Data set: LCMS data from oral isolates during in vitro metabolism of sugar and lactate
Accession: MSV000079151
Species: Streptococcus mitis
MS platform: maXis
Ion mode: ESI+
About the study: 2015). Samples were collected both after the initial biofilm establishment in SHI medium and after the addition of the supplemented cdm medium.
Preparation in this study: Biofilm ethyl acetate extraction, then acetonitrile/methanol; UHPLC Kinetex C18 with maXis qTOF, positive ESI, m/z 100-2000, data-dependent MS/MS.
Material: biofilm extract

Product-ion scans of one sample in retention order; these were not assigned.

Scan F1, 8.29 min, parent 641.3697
strong (>30%): 641.3619 638.9967 598.7254 562.4142 555.9995 528.9264 474.9492 402.9330 351.1075 333.9625 256.8997
medium (5-30%): 465.3246 310.9928 166.0835

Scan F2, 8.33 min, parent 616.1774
strong (>30%): 616.1743 557.1605
medium (5-30%): 558.2970 558.1682 555.1742 543.0905 540.0106 502.3643 500.9914 472.9564 310.8807 179.9021 168.0722 160.9834

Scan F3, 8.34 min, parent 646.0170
strong (>30%): 644.0095
medium (5-30%): 604.2169 597.1636 589.4171 580.8478 547.1704 539.4789 499.4334 465.8891 378.1656 320.1247 271.9734 169.0359 148.9765

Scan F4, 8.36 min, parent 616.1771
strong (>30%): 616.1724 558.1716 557.1578
medium (5-30%): 580.1191 555.1599 533.9462 524.8154 462.1893 395.1729 385.9771 382.9801 342.3766 288.9262 195.1031

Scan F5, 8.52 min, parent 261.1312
strong (>30%): 261.1301
medium (5-30%): 259.1614 251.1428 231.1783 220.9333 203.1419 201.9479 194.9308 164.9928 158.9721 142.8941 134.9937 130.8863 113.9858

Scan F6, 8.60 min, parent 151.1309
strong (>30%): 135.1039 134.0951
medium (5-30%): 151.1300 136.1059 121.0841 120.0797
weak (<5%): 137.1099

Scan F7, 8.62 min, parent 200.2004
strong (>30%): 200.1995
medium (5-30%): 186.0888 181.9957 178.1127 177.0838 176.9777 167.0983 165.0823 159.1127 158.9621 146.9744 136.0386 125.0310 101.9514

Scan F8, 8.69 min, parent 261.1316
strong (>30%): 261.1294
medium (5-30%): 249.1030 239.0358 220.9657 219.1353 204.1427 192.9683 177.9958 176.9379 169.9868 119.0424 115.0719 97.9868 97.0964

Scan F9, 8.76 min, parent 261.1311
strong (>30%): 261.1299
medium (5-30%): 244.0995 223.0921 221.1532 219.1088 217.9937 203.1544 201.1059 197.9348 185.0856 182.1702 175.9308 155.0891 141.0988

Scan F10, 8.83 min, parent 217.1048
strong (>30%): 217.1039
medium (5-30%): 196.0940 191.1481 186.1051 174.9892 171.9830 170.9770 167.1498 154.9355 151.9745 128.9830 101.9506 100.9887 97.9908

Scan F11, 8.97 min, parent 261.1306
strong (>30%): 261.1302
medium (5-30%): 259.2920 244.9991 244.9181 232.8639 226.8923 221.1493 213.9139 174.9950 171.1150 170.0103 163.9234 141.9749 136.9548

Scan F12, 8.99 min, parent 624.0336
strong (>30%): 622.0302
medium (5-30%): 540.0048 477.9867
weak (<5%): 558.0133 393.9707 351.9564

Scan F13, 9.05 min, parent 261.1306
strong (>30%): 261.1292
medium (5-30%): 259.2798 258.9551 245.9314 238.9375 226.9553 222.1844 219.0941 198.9105 178.9877 177.9481 174.1272 159.1152 153.9856

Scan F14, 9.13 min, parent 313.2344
strong (>30%): 313.2310
medium (5-30%): 306.8932 281.0210 271.2683 268.2968 266.2535 253.1591 251.9288 250.9568 224.9748 222.9881 172.9527 150.0620 97.0690

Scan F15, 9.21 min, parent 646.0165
strong (>30%): 644.0101
medium (5-30%): 643.8940 609.8219 564.8152 562.3677 500.8224 496.6711 419.2146 369.0872 346.9250 341.2104 317.0132 255.8771 250.9790

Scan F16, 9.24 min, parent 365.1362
strong (>30%): 365.1343
medium (5-30%): 363.1920 351.2774 350.0681 327.2177 319.9894 319.2671 314.8763 303.1393 284.9347 280.8875 252.2132 211.1488 143.9906

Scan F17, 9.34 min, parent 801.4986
strong (>30%): 801.4916
medium (5-30%): 799.4396 724.4467 666.8438 662.9999 644.0234 596.8138 539.9415 449.8519 374.0899 256.9638 226.9554 135.0031 132.9620

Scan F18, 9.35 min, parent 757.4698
strong (>30%): 757.4692
medium (5-30%): 742.7361 736.4307 700.9684 690.7363 683.7867 656.0489 508.9388 458.9221 441.2945 418.3877 322.9334 135.0011 132.9803

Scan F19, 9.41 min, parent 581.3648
strong (>30%): 581.3651
medium (5-30%): 566.0740 557.0941 538.1533 500.5952 497.9004 453.9897 428.9730 287.9697 278.8965 243.1274 229.1042 203.0808
weak (<5%): 494.7258

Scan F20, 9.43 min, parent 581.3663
strong (>30%): 581.3616
medium (5-30%): 579.3575 510.7679 502.7975 465.9667 442.8638 418.4366 412.8657 400.8310 398.7855 338.2867 225.0137 216.0998 141.0530

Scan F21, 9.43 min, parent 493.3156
strong (>30%): 493.3115
medium (5-30%): 472.0180 431.8965 386.8850 379.8901 289.8743 285.9436 250.8592 232.1023 214.9136 200.0941 171.0598 155.0675 125.0334

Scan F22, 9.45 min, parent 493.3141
strong (>30%): 493.3093
medium (5-30%): 434.9914 374.9718 364.0687 359.1902 348.8663 343.1357 326.8722 287.8582 287.1514 285.9400 275.0543 188.0268 184.1014

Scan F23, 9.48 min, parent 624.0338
strong (>30%): 622.0290
medium (5-30%): 558.0192 540.0067 477.9883 393.9682
weak (<5%): 475.9936 455.9881 290.9261

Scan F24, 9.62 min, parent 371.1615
strong (>30%): 371.1600
medium (5-30%): 353.9813 349.0075 330.9435 328.1868 313.9481 304.9994 295.2047 263.9268 161.1299 137.1015 125.0933 120.9742 109.1011

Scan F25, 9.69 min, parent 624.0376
strong (>30%): 622.0287
medium (5-30%): 558.0127 540.0053 477.9867 393.9726
weak (<5%): 624.0333 475.9935 415.9687

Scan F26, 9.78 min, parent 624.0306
strong (>30%): 622.0287
medium (5-30%): 558.0152 540.0071 475.9890
weak (<5%): 477.9854 393.9682

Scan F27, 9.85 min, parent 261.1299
strong (>30%): 261.1288 259.2804
medium (5-30%): 259.1164 258.2831 255.0945 245.2328 244.9119 234.9519 203.1367 158.9270 153.9610 143.9978 133.0951 113.0168

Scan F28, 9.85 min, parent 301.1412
strong (>30%): 301.1410
medium (5-30%): 269.9751 258.2757 246.0875 246.0438 243.1708 243.1087 239.2176 235.0557 232.8578 221.2292 200.0574 189.0106 95.0812

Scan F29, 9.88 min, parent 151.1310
strong (>30%): 135.1037 134.0960
medium (5-30%): 151.1300 136.1062 120.0793

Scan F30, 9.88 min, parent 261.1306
strong (>30%): 261.1306
medium (5-30%): 259.2773 259.0939 258.2703 246.9594 241.2134 229.0319 228.0721 223.9759 211.1142 205.9897 205.0767 184.9016 170.0441
